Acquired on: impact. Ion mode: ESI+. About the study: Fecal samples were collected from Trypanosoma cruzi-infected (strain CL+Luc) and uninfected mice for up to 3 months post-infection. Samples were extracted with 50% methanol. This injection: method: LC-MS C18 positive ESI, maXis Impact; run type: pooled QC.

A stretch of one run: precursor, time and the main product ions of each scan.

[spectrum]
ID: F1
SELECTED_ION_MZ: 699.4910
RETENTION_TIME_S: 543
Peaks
(117.095,81)
(133.090,44)
(141.167,48)
(175.136,81)
(313.202,45)
(389.254,93)
(447.296,100)
(505.333,91)
(621.420,53)
(679.452,52)

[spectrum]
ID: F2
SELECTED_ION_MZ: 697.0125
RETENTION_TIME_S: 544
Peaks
(117.095,100)
(175.136,65)
(389.254,59)
(447.296,47)
(505.338,43)
(563.377,42)
(621.418,38)
(679.464,36)
(693.456,52)
(694.452,39)

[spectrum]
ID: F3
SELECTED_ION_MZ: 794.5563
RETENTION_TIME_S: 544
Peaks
(89.064,11)
(117.095,21)
(133.090,11)
(157.126,11)
(175.136,10)
(177.118,10)
(695.446,9)
(791.585,100)
(792.518,9)
(792.590,53)

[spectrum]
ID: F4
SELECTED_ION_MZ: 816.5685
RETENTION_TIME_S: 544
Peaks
(87.049,43)
(89.064,36)
(99.085,43)
(117.095,100)
(133.089,79)
(157.125,36)
(175.137,57)
(184.078,47)
(389.254,53)
(729.974,41)

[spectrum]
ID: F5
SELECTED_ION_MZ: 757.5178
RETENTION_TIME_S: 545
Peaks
(99.085,43)
(117.095,100)
(133.089,55)
(141.167,43)
(175.137,58)
(233.177,37)
(447.299,53)
(505.310,42)
(711.961,94)
(713.957,70)

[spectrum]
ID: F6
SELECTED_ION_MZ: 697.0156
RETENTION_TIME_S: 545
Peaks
(117.095,98)
(175.137,47)
(360.325,75)
(389.255,35)
(447.291,39)
(505.333,35)
(693.464,100)
(693.792,79)
(694.125,68)
(694.460,41)

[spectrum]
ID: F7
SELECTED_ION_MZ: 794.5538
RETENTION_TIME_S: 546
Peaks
(115.079,15)
(117.096,23)
(133.089,14)
(175.139,11)
(233.178,12)
(447.293,10)
(579.371,9)
(791.506,18)
(791.586,100)
(792.592,49)

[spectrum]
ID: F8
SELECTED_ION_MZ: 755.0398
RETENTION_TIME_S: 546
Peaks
(117.096,52)
(141.167,24)
(175.135,22)
(389.251,20)
(711.958,100)
(713.963,22)
(751.512,39)
(752.162,37)
(752.493,62)
(752.826,34)

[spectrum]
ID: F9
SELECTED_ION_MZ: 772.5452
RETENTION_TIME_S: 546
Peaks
(117.096,100)
(133.089,40)
(175.136,77)
(361.218,33)
(389.255,34)
(419.264,34)
(447.297,34)
(535.342,33)
(768.998,65)
(769.496,72)

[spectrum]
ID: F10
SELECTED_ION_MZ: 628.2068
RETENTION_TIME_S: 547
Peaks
(223.067,50)
(225.047,25)
(285.012,34)
(299.065,50)
(300.066,14)
(355.072,100)
(356.073,36)
(357.071,20)
(359.030,26)
(371.104,20)

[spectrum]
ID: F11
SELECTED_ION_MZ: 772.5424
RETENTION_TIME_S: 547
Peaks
(117.095,77)
(133.090,100)
(141.167,50)
(157.107,54)
(175.138,81)
(177.117,49)
(233.177,58)
(389.253,51)
(769.000,46)
(769.529,56)

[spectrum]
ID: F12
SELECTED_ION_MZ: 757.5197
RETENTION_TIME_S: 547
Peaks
(85.106,45)
(117.096,81)
(133.091,64)
(141.166,49)
(175.137,40)
(233.180,34)
(711.955,100)
(712.959,42)
(713.957,50)
(754.482,49)
